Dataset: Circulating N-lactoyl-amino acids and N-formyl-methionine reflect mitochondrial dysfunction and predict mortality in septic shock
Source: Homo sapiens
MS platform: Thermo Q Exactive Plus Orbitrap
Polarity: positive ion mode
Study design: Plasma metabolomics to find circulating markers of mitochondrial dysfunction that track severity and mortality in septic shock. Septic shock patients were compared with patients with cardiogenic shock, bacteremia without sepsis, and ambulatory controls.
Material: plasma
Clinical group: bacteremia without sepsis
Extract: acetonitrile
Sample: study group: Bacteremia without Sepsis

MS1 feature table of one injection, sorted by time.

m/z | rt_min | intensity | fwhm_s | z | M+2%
418.143 | 4.25 | 4.3e4 | 8 | - | -
170.081 | 4.25 | 3.8e4 | 7 | - | -
210.079 | 4.25 | 3.6e4 | 8 | - | -
210.074 | 4.25 | 3.1e4 | 12 | - | -
248.043 | 4.26 | 2.2e5 | 7 | - | -
234.024 | 4.26 | 1.9e5 | 7 | - | -
341.098 | 4.26 | 1.5e5 | 6 | - | -
131.278 | 4.26 | 9.0e4 | 7 | - | -
153.090 | 4.26 | 8.3e4 | 7 | - | -
180.102 | 4.26 | 8.1e4 | 11 | - | -
188.092 | 4.26 | 8.0e4 | 15 | - | -
620.400 | 4.26 | 7.1e4 | 7 | - | -
786.600 | 4.26 | 6.1e4 | 8 | - | -
113.071 | 4.26 | 6.0e4 | 29 | - | -
343.094 | 4.26 | 5.9e4 | 5 | - | -
122.071 | 4.26 | 3.4e4 | 24 | - | -
86.534 | 4.26 | 3.4e4 | 5 | - | -
915.761 | 4.26 | 3.2e4 | 5 | - | -
655.297 | 4.26 | 3.2e4 | 6 | - | -
351.158 | 4.26 | 3.0e4 | 16 | - | -
257.074 | 4.28 | 8.7e5 | 6 | 1 | -
132.098 | 4.28 | 8.6e5 | 7 | 1 | 7
815.817 | 4.28 | 5.4e5 | 6 | 1 | -
176.029 | 4.28 | 3.0e5 | 6 | - | -
273.048 | 4.28 | 2.9e5 | 7 | - | -
942.940 | 4.28 | 2.5e5 | 6 | 1 | -
857.802 | 4.28 | 2.1e5 | 6 | 1 | 33
217.068 | 4.28 | 1.7e5 | 11 | - | -
181.046 | 4.28 | 1.5e5 | 5 | - | -
191.081 | 4.28 | 9.6e4 | 11 | - | -
289.070 | 4.28 | 9.5e4 | 23 | - | -
93.065 | 4.28 | 8.4e4 | 6 | - | -
86.101 | 4.28 | 7.1e4 | 5 | - | -
591.252 | 4.28 | 5.9e4 | 9 | - | -
266.106 | 4.28 | 5.4e4 | 7 | - | -
981.951 | 4.28 | 4.8e4 | 5 | - | -
122.097 | 4.28 | 3.7e4 | 8 | - | -
112.087 | 4.28 | 2.9e4 | 24 | - | -
324.158 | 4.28 | 2.8e4 | 13 | - | -
777.860 | 4.30 | 5.3e5 | 7 | 1 | -
192.102 | 4.30 | 1.6e5 | 6 | - | -
90.055 | 4.30 | 8.1e4 | 8 | - | -
640.369 | 4.30 | 7.0e4 | 5 | - | -
97.076 | 4.30 | 6.8e4 | 23 | - | -
286.115 | 4.30 | 5.4e4 | 6 | - | -
88.319 | 4.30 | 4.9e4 | 5 | - | -
576.106 | 4.32 | 4.6e5 | 5 | 1 | -
582.126 | 4.32 | 3.1e5 | 5 | 1 | -
283.033 | 4.32 | 3.0e5 | 7 | - | -
289.041 | 4.32 | 2.1e5 | 7 | - | -
187.058 | 4.32 | 2.1e5 | 6 | - | -
519.088 | 4.32 | 1.9e5 | 5 | - | -
245.077 | 4.32 | 1.7e5 | 6 | - | -
561.073 | 4.32 | 1.6e5 | 5 | 1 | 46
598.088 | 4.32 | 1.5e5 | 6 | 1 | -
604.108 | 4.32 | 8.8e4 | 6 | - | -
223.108 | 4.32 | 4.9e4 | 6 | - | -
184.133 | 4.32 | 4.3e4 | 7 | - | -
620.070 | 4.32 | 3.5e4 | 9 | - | -
169.061 | 4.32 | 2.9e4 | 17 | - | -
626.090 | 4.32 | 2.8e4 | 6 | - | -
199.001 | 4.34 | 7.9e5 | 57 | - | -
242.068 | 4.34 | 4.1e5 | 5 | 2 | -
263.139 | 4.34 | 3.2e5 | 6 | 1 | -
94.065 | 4.34 | 3.1e5 | 10 | - | -
137.069 | 4.34 | 2.8e5 | 9 | - | -
396.043 | 4.34 | 1.8e5 | 6 | - | -
96.081 | 4.34 | 1.4e5 | 6 | - | -
473.064 | 4.34 | 1.2e5 | 5 | - | -
374.035 | 4.34 | 8.7e4 | 5 | - | -
200.139 | 4.34 | 8.4e4 | 5 | - | -
160.043 | 4.34 | 7.9e4 | 5 | - | -
495.046 | 4.34 | 5.9e4 | 5 | - | -
164.068 | 4.34 | 4.9e4 | 5 | - | -
220.118 | 4.37 | 8.0e5 | 6 | 1 | -
276.181 | 4.37 | 2.7e5 | 6 | - | -
618.385 | 4.37 | 7.2e4 | 7 | - | -
381.106 | 4.37 | 6.8e4 | 6 | - | -
286.107 | 4.37 | 6.7e4 | 5 | - | -
215.064 | 4.37 | 4.7e4 | 5 | - | -
175.985 | 4.37 | 3.4e4 | 5 | - | -
246.108 | 4.39 | 7.2e5 | 6 | 1 | -
413.017 | 4.39 | 2.5e5 | 7 | 1 | -
268.090 | 4.39 | 1.7e5 | 6 | - | -
159.113 | 4.39 | 1.6e5 | 9 | - | -
434.999 | 4.39 | 1.0e5 | 6 | - | -
492.958 | 4.39 | 5.1e4 | 6 | - | -
284.064 | 4.39 | 4.9e4 | 6 | - | -
244.968 | 4.39 | 4.1e4 | 7 | - | -
304.162 | 4.39 | 4.0e4 | 12 | - | -
397.080 | 4.39 | 3.8e4 | 7 | - | -
253.100 | 4.39 | 3.2e4 | 5 | - | -
228.994 | 4.41 | 3.1e5 | 9 | - | -
100.076 | 4.41 | 2.5e5 | 6 | - | -
165.014 | 4.41 | 2.1e5 | 9 | - | -
267.115 | 4.41 | 2.0e5 | 6 | - | -
277.089 | 4.41 | 1.4e5 | 6 | - | -
279.134 | 4.41 | 1.3e5 | 6 | - | -
160.097 | 4.41 | 9.5e4 | 5 | - | -
615.373 | 4.41 | 5.2e4 | 5 | 1 | -
637.355 | 4.41 | 5.0e4 | 5 | - | -
659.338 | 4.41 | 3.7e4 | 5 | - | -
80.050 | 4.43 | 5.1e5 | 30 | 1 | -
243.074 | 4.43 | 4.2e5 | 6 | - | -
220.108 | 4.43 | 3.3e5 | 32 | - | -
182.081 | 4.43 | 2.1e5 | 7 | - | -
382.071 | 4.43 | 1.2e5 | 9 | - | -
265.056 | 4.43 | 1.1e5 | 6 | - | -
98.071 | 4.43 | 1.0e5 | 38 | - | -
301.116 | 4.43 | 9.1e4 | 6 | - | -
107.967 | 4.43 | 8.6e4 | 23 | - | -
632.401 | 4.43 | 7.9e4 | 9 | 1 | -
237.087 | 4.43 | 7.4e4 | 7 | - | -
164.071 | 4.43 | 6.4e4 | 9 | - | -
440.029 | 4.43 | 6.1e4 | 7 | - | -
131.082 | 4.43 | 5.8e4 | 16 | - | -
175.087 | 4.43 | 5.5e4 | 7 | - | -
159.149 | 4.43 | 4.4e4 | 7 | - | -
418.047 | 4.43 | 4.0e4 | 10 | - | -
468.237 | 4.43 | 4.0e4 | 5 | - | -
344.912 | 4.43 | 4.0e4 | 7 | - | -
145.076 | 4.43 | 4.0e4 | 16 | - | -
279.102 | 4.43 | 3.1e4 | 13 | - | -
139.050 | 4.43 | 3.1e4 | 11 | - | -
169.097 | 4.43 | 3.0e4 | 12 | - | -
205.155 | 4.43 | 2.8e4 | 10 | - | -
152.068 | 4.45 | 3.7e5 | 6 | 1 | -
221.045 | 4.45 | 3.3e5 | 6 | - | -
337.176 | 4.45 | 3.3e5 | 6 | 1 | -
174.050 | 4.45 | 2.8e5 | 5 | - | -
199.063 | 4.45 | 2.8e5 | 6 | - | -
329.142 | 4.45 | 2.6e5 | 5 | 1 | -
171.113 | 4.45 | 1.6e5 | 7 | - | -
341.098 | 4.45 | 1.5e5 | 6 | - | -
218.092 | 4.45 | 1.5e5 | 31 | - | -
127.051 | 4.45 | 1.3e5 | 6 | - | -
146.980 | 4.45 | 1.1e5 | 31 | - | -
319.116 | 4.45 | 1.0e5 | 5 | - | -
115.075 | 4.45 | 9.9e4 | 5 | - | -
82.065 | 4.45 | 9.7e4 | 6 | - | -
319.165 | 4.45 | 9.6e4 | 6 | - | -
408.180 | 4.45 | 8.1e4 | 7 | - | -
216.058 | 4.45 | 7.3e4 | 9 | - | -
236.021 | 4.45 | 7.3e4 | 7 | - | -
141.066 | 4.45 | 7.3e4 | 7 | - | -
758.569 | 4.45 | 6.8e4 | 7 | - | -
275.124 | 4.45 | 6.6e4 | 5 | - | -
387.101 | 4.45 | 6.2e4 | 5 | - | -
168.042 | 4.45 | 6.0e4 | 5 | - | -
156.065 | 4.45 | 6.0e4 | 9 | - | -
158.081 | 4.45 | 5.8e4 | 7 | - | -
583.255 | 4.45 | 5.5e4 | 7 | - | -
291.983 | 4.45 | 5.3e4 | 6 | - | -
154.084 | 4.45 | 5.2e4 | 7 | - | -
343.094 | 4.45 | 4.9e4 | 5 | - | -
261.044 | 4.45 | 4.7e4 | 6 | - | -
237.019 | 4.45 | 4.6e4 | 5 | - | -
495.237 | 4.45 | 4.5e4 | 5 | - | -
97.065 | 4.45 | 4.0e4 | 12 | - | -
591.252 | 4.45 | 3.7e4 | 10 | - | -
202.069 | 4.45 | 3.6e4 | 10 | - | -
142.123 | 4.45 | 3.6e4 | 13 | - | -
346.908 | 4.45 | 3.1e4 | 9 | - | -
470.133 | 4.45 | 3.1e4 | 6 | - | -
172.097 | 4.47 | 1.5e5 | 7 | - | -
353.192 | 4.47 | 1.3e5 | 7 | - | -
297.106 | 4.47 | 3.5e4 | 5 | - | -
145.097 | 4.47 | 3.3e4 | 12 | - | -
155.082 | 4.47 | 2.9e4 | 16 | - | -
120.081 | 4.49 | 4.4e5 | 9 | - | -
192.123 | 4.49 | 3.5e5 | 7 | 1 | -
104.992 | 4.49 | 3.3e5 | 24 | - | -
206.040 | 4.49 | 2.7e5 | 6 | - | -
129.102 | 4.49 | 1.9e5 | 9 | - | -
186.113 | 4.49 | 1.7e5 | 5 | - | -
162.113 | 4.49 | 1.2e5 | 10 | - | -
258.069 | 4.49 | 9.5e4 | 7 | - | -
120.066 | 4.49 | 8.1e4 | 6 | - | -
324.080 | 4.49 | 5.0e4 | 5 | - | -
136.062 | 4.49 | 4.6e4 | 18 | - | -
274.017 | 4.49 | 3.9e4 | 6 | - | -
151.084 | 4.49 | 3.2e4 | 5 | - | -
128.954 | 4.51 | 5.5e5 | 10 | - | -
204.087 | 4.51 | 5.4e5 | 10 | 1 | -
186.076 | 4.51 | 2.1e5 | 7 | - | -
162.076 | 4.51 | 2.0e5 | 5 | - | -
138.055 | 4.51 | 1.6e5 | 10 | - | -
192.102 | 4.51 | 1.2e5 | 6 | - | -
184.058 | 4.51 | 1.1e5 | 5 | - | -
144.928 | 4.51 | 1.0e5 | 9 | - | -
89.071 | 4.51 | 6.2e4 | 107 | - | -
260.053 | 4.53 | 9.4e5 | 9 | 1 | 7
86.060 | 4.53 | 8.8e5 | 4 | - | -
146.081 | 4.53 | 4.7e5 | 6 | - | -
230.139 | 4.53 | 3.3e5 | 7 | 1 | -
168.063 | 4.53 | 3.0e5 | 6 | - | -
120.102 | 4.53 | 1.4e5 | 7 | - | -
128.071 | 4.53 | 1.0e5 | 13 | - | -
73.076 | 4.53 | 8.5e4 | 28 | - | -
126.055 | 4.53 | 6.7e4 | 9 | - | -
188.049 | 4.53 | 3.9e4 | 6 | - | -
123.055 | 4.53 | 3.2e4 | 18 | - | -
114.055 | 4.55 | 7.3e5 | 6 | - | -
158.118 | 4.55 | 6.6e5 | 7 | 1 | -
132.066 | 4.55 | 4.8e5 | 5 | - | -
85.028 | 4.55 | 4.2e5 | 6 | - | -
222.097 | 4.55 | 3.4e5 | 11 | 1 | -
148.043 | 4.55 | 3.4e5 | 6 | - | -
154.047 | 4.55 | 3.3e5 | 5 | - | -
87.026 | 4.55 | 2.5e5 | 6 | - | -
430.161 | 4.55 | 2.2e5 | 23 | - | -
102.037 | 4.55 | 2.2e5 | 6 | - | -
243.140 | 4.55 | 2.1e5 | 5 | - | -
203.053 | 4.55 | 1.9e5 | 6 | - | -
220.151 | 4.55 | 1.7e5 | 6 | - | -
251.981 | 4.55 | 1.4e5 | 6 | - | -
306.002 | 4.55 | 1.2e5 | 6 | - | -
240.121 | 4.55 | 1.2e5 | 6 | - | -
159.065 | 4.55 | 9.6e4 | 5 | - | -
134.031 | 4.55 | 9.0e4 | 5 | - | -
189.123 | 4.55 | 8.3e4 | 9 | - | -
209.996 | 4.55 | 8.2e4 | 5 | - | -
263.056 | 4.55 | 7.7e4 | 26 | - | -
276.025 | 4.55 | 7.7e4 | 5 | - | -
288.087 | 4.55 | 7.5e4 | 6 | - | -
375.098 | 4.55 | 7.1e4 | 7 | - | -
253.978 | 4.55 | 6.7e4 | 5 | - | -
386.125 | 4.55 | 6.5e4 | 7 | - | -
360.127 | 4.55 | 6.0e4 | 6 | - | -
234.087 | 4.55 | 5.9e4 | 5 | - | -
202.994 | 4.55 | 5.6e4 | 24 | - | -
199.180 | 4.55 | 5.5e4 | 28 | - | -
170.118 | 4.55 | 5.3e4 | 7 | - | -
261.077 | 4.55 | 5.2e4 | 23 | - | -
185.129 | 4.55 | 4.8e4 | 11 | - | -
178.035 | 4.55 | 4.7e4 | 6 | - | -
279.031 | 4.55 | 4.6e4 | 7 | - | -
247.079 | 4.55 | 4.4e4 | 5 | - | -
572.236 | 4.55 | 3.8e4 | 7 | - | -
200.128 | 4.57 | 6.7e5 | 5 | - | -
102.055 | 4.57 | 6.2e5 | 7 | - | -
200.997 | 4.57 | 3.2e5 | 57 | - | -
144.066 | 4.57 | 2.8e5 | 7 | - | -
151.058 | 4.57 | 2.6e5 | 6 | - | -
150.052 | 4.57 | 2.6e5 | 6 | - | -
228.117 | 4.57 | 2.0e5 | 5 | - | -
150.063 | 4.57 | 1.9e5 | 7 | - | -
148.114 | 4.57 | 1.6e5 | 6 | - | -
163.054 | 4.57 | 1.2e5 | 5 | - | -
457.161 | 4.57 | 1.2e5 | 5 | - | -
150.051 | 4.57 | 1.1e5 | 5 | - | -
234.015 | 4.57 | 8.3e4 | 5 | - | -
219.136 | 4.57 | 7.6e4 | 7 | - | -
147.076 | 4.57 | 7.1e4 | 6 | - | -
139.988 | 4.57 | 6.0e4 | 27 | - | -
98.060 | 4.57 | 4.7e4 | 12 | - | -
196.004 | 4.57 | 3.3e4 | 24 | - | -
88.022 | 4.57 | 2.8e4 | 12 | - | -
440.007 | 4.59 | 8.5e5 | 11 | 1 | -
561.073 | 4.59 | 7.2e5 | 11 | - | -
262.038 | 4.59 | 3.3e5 | 9 | - | -
563.069 | 4.59 | 3.1e5 | 10 | - | -
674.147 | 4.59 | 2.8e5 | 4 | - | -
455.981 | 4.59 | 2.0e5 | 8 | - | -
195.113 | 4.59 | 1.9e5 | 7 | - | -
588.092 | 4.59 | 1.7e5 | 6 | - | -
577.046 | 4.59 | 1.3e5 | 8 | - | -
898.150 | 4.61 | 8.9e5 | 5 | - | -
390.009 | 4.61 | 8.8e5 | 7 | - | -
433.999 | 4.61 | 4.3e5 | 6 | - | -
126.012 | 4.61 | 2.7e5 | 6 | - | -
532.093 | 4.61 | 2.6e5 | 7 | 2 | -
772.155 | 4.61 | 2.5e5 | 6 | 2 | -
324.058 | 4.61 | 2.5e5 | 6 | - | -
525.096 | 4.61 | 2.1e5 | 7 | - | -
258.024 | 4.61 | 2.1e5 | 7 | - | -
533.092 | 4.61 | 2.1e5 | 6 | - | -
156.022 | 4.61 | 2.0e5 | 6 | - | -
184.528 | 4.61 | 1.4e5 | 8 | - | -
85.089 | 4.61 | 8.7e4 | 7 | - | -
396.043 | 4.63 | 8.2e5 | 7 | 1 | -
491.114 | 4.63 | 6.9e5 | 6 | - | -
983.240 | 4.63 | 6.3e5 | 5 | - | -
732.186 | 4.63 | 4.1e5 | 6 | 2 | -
224.115 | 4.63 | 3.6e5 | 6 | - | -
125.004 | 4.63 | 2.6e5 | 7 | - | -
167.027 | 4.63 | 1.8e5 | 6 | - | -
227.005 | 4.63 | 1.8e5 | 7 | - | -
700.632 | 4.63 | 1.3e5 | 5 | - | -
773.654 | 4.63 | 1.3e5 | 5 | - | -
545.604 | 4.63 | 1.1e5 | 7 | - | -
751.162 | 4.63 | 1.0e5 | 5 | - | -
156.011 | 4.63 | 1.0e5 | 10 | - | -
598.211 | 4.65 | 7.3e5 | 6 | - | -
503.615 | 4.65 | 6.9e5 | 8 | 1 | -
236.162 | 4.65 | 3.4e5 | 4 | - | -
773.155 | 4.65 | 3.0e5 | 5 | - | -
118.789 | 4.65 | 2.5e5 | 7 | - | -
338.236 | 4.65 | 2.5e5 | 6 | - | -
334.159 | 4.65 | 2.1e5 | 6 | - | -
920.131 | 4.65 | 2.1e5 | 6 | - | -
258.144 | 4.65 | 2.1e5 | 6 | - | -
471.560 | 4.65 | 1.8e5 | 6 | - | -
260.149 | 4.65 | 1.7e5 | 5 | - | -
183.033 | 4.65 | 1.3e5 | 7 | - | -
511.101 | 4.65 | 1.3e5 | 7 | - | -
711.622 | 4.65 | 1.1e5 | 5 | - | -
206.067 | 4.65 | 8.4e4 | 17 | - | -
214.090 | 4.65 | 6.0e4 | 25 | - | -
93.021 | 4.65 | 5.0e4 | 46 | - | -
247.202 | 4.67 | 9.3e5 | 6 | - | -
166.083 | 4.67 | 4.4e5 | 7 | - | -
287.196 | 4.67 | 3.3e5 | 5 | - | -
117.390 | 4.67 | 2.2e5 | 7 | - | -
328.139 | 4.67 | 1.8e5 | 7 | - | -
317.207 | 4.67 | 1.7e5 | 6 | - | -
158.040 | 4.67 | 1.5e5 | 8 | - | -
585.117 | 4.67 | 1.4e5 | 8 | - | -
145.099 | 4.67 | 1.3e5 | 6 | - | -
128.953 | 4.69 | 5.2e5 | 5 | - | -
74.096 | 4.69 | 2.5e5 | 70 | - | -
562.074 | 4.69 | 1.7e5 | 8 | - | -
205.086 | 4.69 | 1.1e5 | 6 | - | -
156.077 | 4.71 | 5.2e5 | 17 | - | -
249.992 | 4.71 | 6.3e4 | 6 | - | -
171.113 | 4.71 | 6.2e4 | 19 | - | -
104.103 | 4.73 | 5.2e5 | 10 | - | -
708.135 | 4.73 | 5.0e5 | 6 | 1 | -
88.076 | 4.73 | 3.9e5 | 83 | - | -
98.096 | 4.73 | 2.3e5 | 6 | - | -
159.970 | 4.73 | 8.3e4 | 44 | - | -
100.039 | 4.73 | 4.0e4 | 8 | - | -
175.108 | 4.75 | 7.9e5 | 7 | 1 | -
433.031 | 4.75 | 5.0e5 | 8 | - | -
200.128 | 4.75 | 3.4e5 | 11 | 1 | -
258.109 | 4.75 | 3.1e5 | 5 | - | -
177.135 | 4.75 | 2.7e5 | 7 | - | -
643.380 | 4.75 | 2.5e5 | 5 | - | -
126.066 | 4.75 | 2.1e5 | 6 | - | -
449.005 | 4.75 | 1.4e5 | 7 | - | -
350.121 | 4.75 | 1.4e5 | 13 | - | -
251.196 | 4.75 | 1.2e5 | 5 | - | -
636.087 | 4.75 | 1.2e5 | 6 | - | -
94.065 | 4.75 | 1.0e5 | 12 | - | -
686.152 | 4.75 | 9.8e4 | 6 | - | -
913.156 | 4.75 | 8.8e4 | 7 | - | -
431.066 | 4.75 | 6.9e4 | 6 | - | -
154.123 | 4.75 | 6.7e4 | 12 | - | -
520.112 | 4.75 | 3.5e4 | 5 | - | -
226.045 | 4.77 | 7.5e5 | 8 | 1 | -
228.010 | 4.77 | 6.3e5 | 8 | - | -
427.023 | 4.77 | 4.3e5 | 8 | 1 | -
105.104 | 4.77 | 3.5e5 | 11 | - | -
243.984 | 4.77 | 1.8e5 | 8 | - | -
103.050 | 4.77 | 1.4e5 | 15 | - | -
323.000 | 4.77 | 1.2e5 | 5 | - | -
110.071 | 4.77 | 1.1e5 | 15 | - | -
179.005 | 4.77 | 9.9e4 | 6 | - | -
185.005 | 4.77 | 9.1e4 | 8 | - | -
616.070 | 4.77 | 8.3e4 | 7 | - | -
117.066 | 4.77 | 5.1e4 | 18 | - | -
614.103 | 4.77 | 5.1e4 | 7 | - | -
166.062 | 4.77 | 4.6e4 | 5 | - | -
134.118 | 4.79 | 9.1e5 | 7 | - | -
95.049 | 4.79 | 7.0e5 | 5 | - | -
307.026 | 4.79 | 5.1e5 | 8 | - | -
118.065 | 4.79 | 4.3e5 | 7 | - | -
799.110 | 4.79 | 3.1e5 | 6 | 1 | -
183.078 | 4.79 | 2.8e5 | 7 | - | -
121.065 | 4.79 | 2.8e5 | 7 | - | -
495.075 | 4.79 | 1.7e5 | 6 | - | -
107.049 | 4.79 | 1.7e5 | 6 | - | -
306.030 | 4.79 | 1.3e5 | 8 | - | -
103.054 | 4.79 | 1.2e5 | 7 | - | -
843.075 | 4.79 | 1.2e5 | 6 | - | -
137.060 | 4.79 | 1.2e5 | 5 | - | -
164.070 | 4.79 | 7.9e4 | 11 | - | -
494.079 | 4.79 | 6.3e4 | 6 | - | -
408.074 | 4.81 | 3.8e5 | 6 | - | -
349.073 | 4.81 | 3.0e5 | 6 | - | -
216.027 | 4.81 | 1.9e5 | 6 | - | -
286.128 | 4.81 | 1.8e5 | 6 | - | -
197.053 | 4.81 | 1.8e5 | 6 | - | -
194.045 | 4.81 | 1.5e5 | 5 | - | -
220.037 | 4.81 | 1.4e5 | 7 | - | -
406.079 | 4.81 | 1.4e5 | 7 | - | -
246.095 | 4.81 | 1.3e5 | 9 | - | -
413.084 | 4.81 | 1.2e5 | 6 | - | -
638.053 | 4.81 | 9.7e4 | 6 | - | -
281.030 | 4.81 | 7.7e4 | 7 | - | -
194.102 | 4.81 | 7.5e4 | 9 | - | -
344.158 | 4.81 | 7.0e4 | 6 | - | -
348.077 | 4.81 | 7.0e4 | 8 | - | -
223.108 | 4.81 | 6.7e4 | 5 | - | -
385.070 | 4.81 | 6.4e4 | 5 | - | -
189.123 | 4.81 | 5.5e4 | 9 | - | -
265.116 | 4.81 | 3.9e4 | 6 | - | -
196.023 | 4.83 | 8.3e5 | 14 | - | -
386.156 | 4.83 | 5.2e5 | 6 | - | -
509.177 | 4.83 | 5.2e5 | 5 | - | -
